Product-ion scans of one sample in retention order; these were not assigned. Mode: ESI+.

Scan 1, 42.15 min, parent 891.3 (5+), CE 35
ProductMz,relative abundance
1970.3,13
1967.7,7
1963.3,7
1959.9,10
1951.8,9
1949.0,10
1932.4,6
1837.8,23
1497.3,6
1211.6,6
1179.4,9
1148.0,7
1146.7,6
1104.0,25
1103.3,35
1094.4,9
1056.6,22
1055.3,10
1054.6,23
1051.4,6
1048.9,7
1022.2,100
1016.8,8
1016.1,14
998.4,38
965.7,16
916.6,10
867.3,10
865.1,9
860.0,7
857.7,7
821.5,6
696.2,6
647.3,26
574.1,12
562.2,5

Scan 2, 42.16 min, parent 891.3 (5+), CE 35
ProductMz,relative abundance
1994.8,7
1990.0,11
1982.9,17
1961.5,7
1957.1,7
1938.5,7
1925.7,7
1178.8,9
1129.8,7
1104.2,19
1103.3,37
1097.8,8
1094.4,9
1081.4,9
1056.8,27
1055.5,16
1054.5,17
1024.7,7
1022.9,27
1022.0,100
1016.9,8
1016.0,13
999.1,10
998.3,49
965.4,29
916.7,10
867.3,7
865.5,15
861.9,12
861.3,7
860.0,6
857.7,9
821.6,7
648.0,7
647.1,20
574.0,8

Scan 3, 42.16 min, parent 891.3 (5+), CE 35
ProductMz,relative abundance
1998.7,9
1995.6,6
1993.6,6
1991.7,13
1965.6,12
1964.1,18
1935.6,10
1178.9,15
1146.7,6
1103.6,66
1097.3,7
1094.3,8
1081.3,9
1056.7,29
1054.7,37
1052.2,6
1048.9,9
1024.4,6
1022.2,100
1017.0,7
1016.2,13
998.8,23
998.2,23
992.3,5
965.4,21
916.5,12
867.3,8
865.4,14
861.9,5
857.6,8
821.5,7
696.1,6
674.4,6
650.7,7
647.2,22
574.0,11

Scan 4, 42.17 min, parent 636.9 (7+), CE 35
ProductMz,relative abundance
1989.1,33
1988.4,9
1973.5,18
1971.7,22
1901.3,8
965.4,19
916.3,22
903.5,14
897.8,11
867.3,8
865.8,37
860.1,8
784.7,15
781.2,15
749.2,22
746.8,9
731.7,15
724.0,16
717.3,9
709.1,10
697.1,13
696.1,100
687.4,29
680.8,8
650.7,23
620.7,14
613.7,54
599.4,39
583.4,24
582.8,33
579.5,10
574.1,22
550.1,56
526.4,15
464.6,15
437.4,9

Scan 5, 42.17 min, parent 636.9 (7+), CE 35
ProductMz,relative abundance
1991.2,24
1990.0,14
1963.6,20
1947.2,11
965.5,13
916.2,15
904.0,12
903.4,16
867.2,21
865.8,35
827.8,12
784.6,12
781.2,16
766.7,9
749.2,26
744.7,10
740.0,13
731.9,10
724.2,30
719.7,10
717.2,12
697.2,15
696.2,100
687.4,19
650.6,22
620.6,11
613.6,55
599.4,42
583.8,11
583.0,57
579.5,14
573.8,12
550.0,50
520.8,8
488.2,13
464.5,21

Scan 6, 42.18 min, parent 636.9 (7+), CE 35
ProductMz,relative abundance
1999.9,36
1998.7,18
1995.0,15
1974.3,8
1931.3,14
1924.9,9
965.1,15
916.8,9
916.2,18
903.6,23
897.9,10
867.2,14
865.9,36
827.9,8
784.7,17
781.3,14
749.0,27
744.8,7
731.6,16
724.1,23
717.1,13
697.0,17
696.2,100
687.5,18
683.4,8
650.7,22
620.7,12
613.5,58
599.4,45
583.1,44
579.5,13
574.3,14
550.0,48
526.6,9
465.6,10
464.5,21

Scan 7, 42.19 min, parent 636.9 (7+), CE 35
ProductMz,relative abundance
1990.1,10
1987.3,30
1941.9,9
965.4,27
959.3,7
916.5,20
903.8,18
897.9,12
866.9,9
866.0,38
828.0,8
785.0,16
781.2,12
767.0,10
749.1,30
744.7,11
731.7,23
724.3,22
720.0,8
717.3,13
709.2,10
697.0,15
696.2,100
687.5,27
650.8,22
620.9,15
613.7,76
599.5,39
583.1,52
579.6,15
574.0,16
550.0,42
526.6,9
520.9,11
507.1,8
464.5,27

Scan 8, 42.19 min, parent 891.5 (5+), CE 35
ProductMz,relative abundance
1999.5,7
1987.0,14
1982.6,13
1976.6,36
1944.4,27
1942.7,16
1845.8,7
1532.3,8
1179.0,16
1147.8,7
1146.6,8
1103.5,71
1097.6,13
1056.6,33
1054.7,45
1051.6,9
1048.8,11
1022.2,100
1021.6,23
1016.7,9
1015.9,15
998.4,62
992.7,18
965.4,25
916.3,22
867.4,7
865.4,12
861.7,16
858.6,8
857.6,10
696.1,11
650.7,13
647.5,14
646.9,14
638.3,7
573.9,8

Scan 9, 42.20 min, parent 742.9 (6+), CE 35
ProductMz,relative abundance
1995.5,15
1994.9,24
1971.6,53
1965.6,16
1055.4,14
1054.7,18
1021.8,13
998.5,13
979.6,21
965.3,31
936.5,12
930.9,11
916.7,13
916.0,18
904.5,16
903.6,66
867.2,28
866.0,81
827.9,13
824.3,13
815.4,12
791.5,100
787.5,23
784.9,12
781.8,17
731.7,21
701.7,23
696.1,38
650.9,25
647.2,70
620.9,78
583.1,81
550.4,28
549.8,14
506.9,29
431.8,15

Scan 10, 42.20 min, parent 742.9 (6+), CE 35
ProductMz,relative abundance
1994.1,16
1992.0,44
1989.8,27
1978.9,25
1951.1,20
1054.7,23
1021.9,25
998.2,30
979.6,36
965.4,48
936.5,26
916.4,54
903.6,100
873.8,22
867.1,36
865.8,100
827.8,25
824.2,30
791.3,97
786.9,43
784.8,25
781.1,33
777.7,19
731.5,27
696.7,24
696.0,50
658.6,33
650.6,33
647.6,25
647.0,96
620.7,78
583.0,91
573.6,17
549.8,54
506.8,24
431.9,23

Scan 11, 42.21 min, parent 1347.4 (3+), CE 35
ProductMz,relative abundance
1996.8,21
1994.2,8
1984.3,11
1982.7,10
1961.2,14
1937.8,100
1933.0,8
1899.7,15
1854.7,9
1771.4,8
1763.3,8
1762.5,17
1741.1,8
1730.1,8
1725.0,9
1697.3,9
1654.9,7
1627.8,10
1626.2,8
1619.7,7
1499.7,8
1488.4,15
1483.4,7
1480.8,12
1468.8,11
1459.1,24
1458.2,9
1457.0,7
1455.7,7
1453.7,7
1452.9,7
1434.6,7
1424.3,17
1422.7,9
1330.7,8
1329.4,7

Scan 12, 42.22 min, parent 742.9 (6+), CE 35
ProductMz,relative abundance
1954.4,24
1055.3,22
1022.1,15
979.5,29
965.5,47
936.6,27
916.2,49
904.0,44
903.4,45
897.7,16
873.9,15
867.0,43
865.9,72
860.3,14
824.3,15
815.5,16
791.7,49
791.1,40
787.9,16
787.1,25
784.9,17
782.3,17
781.2,31
731.7,27
702.0,15
696.3,48
687.6,13
651.3,13
650.6,26
647.8,54
647.1,52
620.8,80
583.2,100
550.1,41
506.9,16
431.8,23

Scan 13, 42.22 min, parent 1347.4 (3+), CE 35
ProductMz,relative abundance
1998.8,57
1997.1,23
1995.1,100
1991.8,19
1990.0,94
1976.1,36
1955.7,35
1952.1,46
1943.7,23
1923.6,42
1891.7,21
1809.2,18
1762.2,34
1744.1,16
1734.0,15
1710.0,20
1676.4,18
1670.0,16
1667.0,22
1628.0,19
1566.9,17
1520.8,17
1514.5,21
1511.8,18
1495.9,33
1484.0,18
1483.0,20
1481.6,19
1467.4,18
1459.3,30
1438.5,16
1410.4,19
1329.2,26
1323.4,21
1321.3,16
1296.9,16

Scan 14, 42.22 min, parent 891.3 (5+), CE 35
ProductMz,relative abundance
1990.4,5
1958.6,9
1945.9,11
1933.6,8
1877.6,9
1212.0,5
1178.7,12
1146.6,7
1103.6,54
1102.9,5
1098.0,6
1097.3,9
1094.1,6
1081.5,8
1056.6,17
1054.7,35
1052.3,5
1051.4,7
1049.2,5
1022.1,100
1016.2,17
998.4,39
965.4,20
959.9,6
916.1,11
867.4,6
865.5,12
861.3,6
821.5,7
696.4,7
674.6,7
650.6,8
647.1,26
638.3,8
574.1,9
565.4,5

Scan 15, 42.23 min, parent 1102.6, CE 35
ProductMz,relative abundance
1087.7,52
1085.4,24
1084.7,35
1082.7,20
1080.8,66
1078.9,60
1075.3,14
1073.5,78
1072.5,100
1067.1,33
1058.3,48
1056.6,20
1054.6,71
1031.3,28
1004.6,40
981.9,14
949.0,13
934.6,34
923.1,24
886.1,14
865.4,27
848.1,19
841.7,31
815.5,51
806.2,26
790.0,22
777.7,41
765.5,22
756.6,14
739.1,21
653.6,12
628.8,17
611.7,24
508.5,19
394.2,14
350.7,23

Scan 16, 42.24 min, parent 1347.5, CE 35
ProductMz,relative abundance
1331.4,38
1330.8,24
1329.4,90
1325.3,37
1324.4,21
1322.5,71
1321.4,92
1317.8,67
1316.7,53
1314.9,38
1314.2,40
1312.4,21
1308.6,31
1306.0,67
1300.4,40
1299.3,22
1297.8,20
1290.7,33
1279.6,26
1278.4,100
1273.4,26
1265.1,32
1216.7,31
1215.8,25
1187.7,20
1165.2,21
1115.4,24
1092.9,27
1085.5,36
1051.7,25
1046.8,29
1014.0,23
981.7,27
934.6,29
843.8,36
636.8,20

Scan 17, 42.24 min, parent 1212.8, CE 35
ProductMz,relative abundance
1197.4,23
1194.4,67
1192.9,32
1190.1,30
1186.7,100
1185.3,35
1184.4,42
1181.8,53
1180.6,41
1175.6,27
1174.8,25
1171.2,25
1162.2,51
1161.0,42
1153.9,27
1150.8,48
1144.8,36
1138.6,43
1129.7,26
1114.4,31
1107.0,25
1087.0,33
1084.6,48
1081.3,19
1053.6,41
1021.7,20
1015.6,34
992.6,58
989.4,56
982.6,28
928.4,32
914.5,34
854.5,28
769.9,20
620.7,23
619.5,23

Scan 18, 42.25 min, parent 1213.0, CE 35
ProductMz,relative abundance
1198.2,86
1196.5,77
1195.0,98
1193.7,100
1192.1,63
1191.2,31
1190.0,39
1187.2,37
1186.2,35
1185.0,30
1175.6,93
1172.1,26
1169.8,39
1168.4,55
1166.3,24
1157.7,33
1106.8,29
1100.4,38
1086.9,43
1075.6,25
1066.8,29
1015.2,42
1011.9,36
994.6,59
993.1,32
992.5,52
989.1,35
966.6,38
937.9,39
906.5,40
873.9,29
844.6,45
714.1,26
652.5,33
635.5,25
600.2,25

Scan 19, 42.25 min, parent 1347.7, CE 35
ProductMz,relative abundance
1340.0,25
1330.6,52
1329.2,65
1326.6,71
1324.2,42
1323.2,100
1318.8,69
1318.1,46
1316.8,65
1315.9,26
1308.9,29
1306.2,33
1300.0,26
1298.6,27
1297.8,36
1291.7,34
1281.3,27
1279.1,22
1269.0,32
1265.2,32
1264.2,33
1261.9,28
1245.4,22
1236.0,29
1197.1,25
1194.4,29
1192.7,24
1188.8,21
1161.6,37
1138.8,25
1110.6,30
1087.3,29
1009.4,23
996.1,31
992.5,24
663.5,21

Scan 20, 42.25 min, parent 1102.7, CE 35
ProductMz,relative abundance
1089.9,24
1087.4,26
1086.7,21
1085.8,59
1084.7,100
1083.0,20
1081.8,88
1079.4,24
1078.6,60
1070.0,84
1066.2,28
1065.0,36
1061.0,21
1058.0,34
1046.0,22
1026.9,22
1006.1,45
959.5,50
937.8,45
915.1,45
876.1,38
874.1,26
869.0,44
855.2,55
853.6,28
843.5,24
815.4,42
808.4,34
757.6,22
747.9,29
743.8,40
618.1,24
617.0,23
600.3,25
471.0,22
396.4,29

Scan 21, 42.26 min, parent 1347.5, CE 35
ProductMz,relative abundance
1332.1,21
1330.9,49
1327.6,52
1324.2,100
1322.9,31
1321.1,66
1316.9,25
1314.7,27
1306.2,59
1304.8,45
1303.8,21
1295.9,27
1279.2,20
1275.0,35
1269.0,23
1263.2,22
1259.6,32
1258.4,29
1253.4,36
1251.7,25
1246.2,33
1240.8,29
1235.9,24
1230.1,20
1225.9,24
1192.9,25
1179.6,19
1155.5,19
1041.3,28
1040.6,38
1024.5,24
993.0,19
992.3,24
989.8,29
908.4,18
612.3,20

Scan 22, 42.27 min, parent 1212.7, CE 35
ProductMz,relative abundance
1198.2,15
1197.2,18
1193.3,51
1186.7,78
1185.1,19
1183.3,49
1179.3,29
1175.6,27
1174.9,66
1158.5,30
1139.1,22
1138.4,25
1132.2,36
1128.8,27
1124.7,16
1115.1,25
1114.4,24
1107.3,34
1086.2,16
1058.1,21
1037.2,15
1032.8,17
1016.9,18
997.5,17
992.2,100
990.0,17
976.6,24
960.2,21
950.5,23
928.6,17
897.7,18
881.6,17
839.0,15
795.2,24
758.8,16
696.4,16

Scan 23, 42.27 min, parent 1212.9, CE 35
ProductMz,relative abundance
1196.8,66
1195.3,28
1193.1,25
1189.7,24
1186.9,100
1176.0,36
1174.9,39
1174.1,19
1167.3,35
1152.0,22
1139.0,27
1132.3,39
1114.7,33
1093.7,20
1086.6,21
1085.1,26
1068.7,48
1051.8,18
1025.5,20
1007.2,18
1002.6,18
994.2,26
992.4,50
989.2,36
962.8,24
959.8,29
958.5,24
938.2,21
934.0,18
930.5,24
928.8,23
888.5,19
844.2,23
819.7,24
617.4,18
509.6,34

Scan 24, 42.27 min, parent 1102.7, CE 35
ProductMz,relative abundance
1088.0,27
1086.4,32
1085.0,100
1080.2,56
1078.1,15
1076.9,15
1075.8,25
1071.2,16
1068.3,21
1066.2,17
1052.5,26
1045.5,15
1043.8,21
1042.6,70
1037.0,15
1032.2,24
1026.0,73
1005.3,14
992.9,13
989.7,30
987.7,16
986.7,33
983.8,19
927.3,23
858.7,20
854.0,28
765.1,21
714.5,15
696.3,14
668.3,13
650.2,15
626.3,29
583.5,14
549.5,14
548.3,15
467.7,14

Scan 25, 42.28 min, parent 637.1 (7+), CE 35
ProductMz,relative abundance
1991.0,14
1986.3,17
1984.7,18
1975.8,22
1962.4,19
1924.7,16
1878.5,12
965.3,36
916.2,33
903.4,27
897.8,21
865.8,41
784.7,24
781.2,17
766.8,14
762.5,13
749.0,27
744.7,19
731.5,14
724.2,33
720.0,17
717.2,15
696.6,51
696.0,100
687.5,30
650.7,22
620.8,14
613.6,91
599.4,50
583.0,80
579.5,19
574.0,17
550.4,30
549.8,33
464.5,17
437.5,17

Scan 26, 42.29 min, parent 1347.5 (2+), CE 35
ProductMz,relative abundance
1996.8,32
1992.1,23
1988.7,100
1979.5,11
1976.8,24
1975.6,13
1965.7,8
1942.8,23
1934.8,9
1885.6,10
1882.2,32
1782.4,8
1770.6,9
1762.9,10
1762.0,13
1758.2,9
1743.9,13
1717.2,9
1709.1,8
1697.9,14
1690.7,10
1646.3,10
1632.8,11
1627.8,10
1624.8,8
1602.1,9
1587.7,11
1542.0,8
1535.0,8
1511.4,11
1488.5,18
1483.0,9
1481.5,14
1410.1,9
1320.0,8
1305.7,12

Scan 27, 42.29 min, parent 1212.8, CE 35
ProductMz,relative abundance
1198.8,24
1198.1,100
1196.0,54
1193.7,75
1193.0,64
1187.1,76
1181.4,39
1180.3,36
1175.2,54
1174.1,64
1172.3,30
1170.9,42
1160.6,54
1142.2,63
1138.4,47
1136.3,23
1134.2,51
1122.2,30
1119.3,46
1085.0,22
1067.5,45
1059.3,39
1058.3,23
1054.7,30
1047.3,22
1018.6,33
992.4,40
989.2,32
987.7,63
928.2,30
894.7,27
881.6,29
864.7,36
861.4,24
844.2,39
816.5,23

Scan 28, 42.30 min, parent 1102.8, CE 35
ProductMz,relative abundance
1089.3,26
1087.5,12
1086.5,52
1085.5,50
1084.3,100
1081.4,28
1080.7,17
1077.0,39
1075.7,29
1068.3,23
1065.4,11
1045.5,16
1040.4,15
1036.7,12
1035.9,12
1027.7,12
1024.3,12
1018.4,27
1004.6,12
992.8,15
983.3,23
956.0,17
948.3,14
940.7,13
934.5,11
930.4,24
920.0,16
868.9,24
843.7,20
806.3,11
748.2,12
644.5,20
618.4,11
535.4,16
507.3,13
504.4,13

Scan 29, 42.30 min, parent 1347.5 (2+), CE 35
ProductMz,relative abundance
1997.3,67
1996.2,49
1993.3,83
1992.2,52
1962.8,35
1957.2,82
1955.1,90
1948.5,49
1901.1,36
1894.8,100
1880.4,43
1790.6,34
1762.4,81
1744.4,40
1736.5,45
1697.0,40
1693.4,41
1691.0,35
1670.1,31
1630.2,34
1626.8,37
1607.1,33
1571.6,35
1566.7,40
1562.4,38
1555.5,54
1553.2,49
1534.9,34
1497.5,44
1490.0,31
1488.6,43
1459.0,47
1457.4,31
1443.3,32
1428.0,39
1423.3,33

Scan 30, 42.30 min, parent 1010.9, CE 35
ProductMz,relative abundance
999.4,47
993.8,28
993.2,8
908.3,58
881.1,43
864.1,14
785.4,100
708.5,13
686.0,25
552.4,23
436.8,11
425.0,31
333.3,7

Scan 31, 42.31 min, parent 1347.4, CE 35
ProductMz,relative abundance
1328.8,93
1327.8,70
1324.8,49
1323.9,34
1322.9,100
1321.7,56
1320.8,58
1319.6,39
1313.0,59
1310.7,91
1308.6,58
1306.2,48
1305.2,36
1304.1,40
1300.4,62
1287.4,75
1284.7,49
1278.2,52
1270.3,42
1264.9,36
1262.5,73
1259.5,35
1253.0,50
1240.3,41
1235.7,39
1233.9,29
1230.6,59
1200.7,33
1139.0,48
1058.7,58
1024.0,33
1015.2,61
992.8,37
989.5,70
982.8,31
959.3,34

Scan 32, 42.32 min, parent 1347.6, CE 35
ProductMz,relative abundance
1330.9,76
1329.6,57
1327.3,65
1323.1,100
1321.5,56
1320.3,42
1314.9,32
1309.6,43
1308.9,87
1307.6,85
1307.0,69
1306.0,100
1304.9,48
1296.8,54
1279.5,37
1269.5,39
1264.9,38
1236.6,85
1232.5,33
1229.4,59
1201.0,38
1192.3,56
1188.0,31
1148.3,34
1137.7,32
1122.4,54
1058.4,39
1041.5,76
1010.6,41
1009.4,37
988.9,64
959.7,49
947.8,39
862.2,35
824.0,39
819.6,35

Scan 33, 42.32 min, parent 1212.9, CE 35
ProductMz,relative abundance
1196.5,100
1193.5,19
1192.1,38
1189.8,19
1189.0,30
1186.6,75
1180.1,39
1163.3,46
1161.4,27
1139.9,24
1138.7,24
1131.7,38
1114.8,29
1069.3,28
1058.7,34
1040.9,23
1034.6,25
1013.0,37
1010.5,31
1000.0,23
993.9,31
992.4,26
982.8,23
978.4,19
962.8,19
897.5,21
890.0,20
862.8,27
844.6,30
839.4,19
825.2,26
819.8,20
810.6,24
806.3,20
686.5,18
623.3,26

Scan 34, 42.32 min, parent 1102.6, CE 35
ProductMz,relative abundance
1088.0,15
1086.2,100
1085.0,60
1081.9,21
1081.0,38
1080.1,40
1079.1,15
1078.2,41
1077.4,42
1062.9,25
1060.2,21
1058.8,16
1051.2,19
1047.5,18
1043.7,32
1042.6,82
1036.7,20
1036.0,16
1026.8,33
1005.6,17
964.3,51
934.1,23
907.7,38
905.6,22
895.6,18
893.7,15
874.5,25
854.7,20
853.3,17
843.9,19
754.6,20
713.2,21
644.6,40
627.7,21
594.5,16
583.9,16

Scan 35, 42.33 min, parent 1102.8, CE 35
ProductMz,relative abundance
1091.6,21
1086.4,27
1085.8,39
1084.9,100
1083.2,52
1082.1,31
1080.5,73
1079.2,77
1072.8,25
1070.9,60
1048.6,27
1043.7,41
1042.6,94
1037.3,26
1036.3,51
1024.5,21
1020.6,27
992.7,21
985.0,33
963.3,24
938.4,24
937.5,40
935.3,34
896.7,22
894.6,26
883.2,26
874.0,41
861.6,26
811.4,42
751.6,20
742.6,30
634.8,23
617.4,28
600.3,28
583.3,27
357.6,21

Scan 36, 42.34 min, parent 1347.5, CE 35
ProductMz,relative abundance
1331.7,53
1331.0,65
1329.7,24
1326.1,20
1324.3,31
1323.2,85
1320.1,43
1318.3,24
1316.6,45
1313.6,28
1312.3,34
1311.0,40
1306.1,33
1297.2,40
1278.6,41
1268.8,26
1259.6,22
1241.4,20
1240.3,47
1229.4,34
1215.4,23
1204.1,27
1186.6,30
1138.9,30
1086.6,21
1084.4,32
1058.1,20
1046.6,24
1041.0,24
1032.9,35
992.5,100
952.3,22
922.5,20
843.8,26
811.1,21
750.2,21

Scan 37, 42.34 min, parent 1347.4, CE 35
ProductMz,relative abundance
1331.2,83
1328.6,54
1327.3,48
1325.6,28
1324.1,51
1323.2,44
1321.2,35
1319.7,52
1318.5,100
1312.9,21
1307.1,32
1305.9,50
1305.0,42
1303.8,60
1293.7,27
1289.5,35
1273.0,30
1264.5,47
1245.7,27
1233.4,29
1214.3,35
1199.1,25
1193.0,30
1182.2,26
1175.5,25
1159.4,29
1153.6,22
1138.8,25
1132.7,41
1114.8,31
1058.7,37
992.3,28
989.2,32
963.5,38
911.0,22
844.2,36

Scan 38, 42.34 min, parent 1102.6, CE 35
ProductMz,relative abundance
1086.3,52
1085.1,47
1081.9,63
1081.1,76
1080.2,100
1078.7,49
1074.9,30
1065.2,43
1054.1,24
1045.8,71
1043.9,49
1042.6,72
1036.7,38
1030.8,34
1029.7,29
1027.7,58
1026.8,52
980.4,28
964.3,70
959.7,31
957.6,36
955.6,31
945.7,40
937.7,39
934.6,47
928.6,30
886.0,27
883.2,39
874.1,85
818.8,46
808.0,41
684.8,24
652.5,31
644.4,55
627.6,39
440.1,37

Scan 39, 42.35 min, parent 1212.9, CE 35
ProductMz,relative abundance
1194.5,46
1191.0,29
1185.5,62
1181.4,25
1177.2,21
1175.6,84
1174.1,84
1169.9,36
1168.9,39
1163.0,43
1161.5,32
1138.5,68
1102.2,31
1082.3,25
1071.0,36
1059.2,37
1054.8,58
1051.5,24
1030.1,32
1022.3,38
1011.9,23
1009.5,22
992.6,100
981.7,27
975.0,22
943.1,39
941.9,27
937.7,24
911.8,21
891.2,22
862.3,44
837.3,23
811.1,39
800.2,22
717.0,20
635.4,28

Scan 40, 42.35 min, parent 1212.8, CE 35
ProductMz,relative abundance
1196.1,49
1193.3,71
1192.5,56
1190.8,46
1189.0,100
1187.8,48
1187.0,69
1184.8,74
1183.2,57
1182.2,28
1180.7,60
1176.2,40
1175.5,56
1174.2,46
1173.1,65
1167.3,25
1158.1,51
1154.5,27
1138.9,39
1119.6,27
1117.4,38
1106.8,44
1088.3,32
1086.4,46
1085.6,27
1084.6,76
1076.0,25
1058.8,36
1055.2,38
993.0,28
949.0,28
906.4,34
874.0,46
864.1,25
825.3,36
815.4,36

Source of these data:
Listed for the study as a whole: food metagenome, blank sample
Mass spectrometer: LTQ-FT (Thermo Fisher Scientific)
Sample: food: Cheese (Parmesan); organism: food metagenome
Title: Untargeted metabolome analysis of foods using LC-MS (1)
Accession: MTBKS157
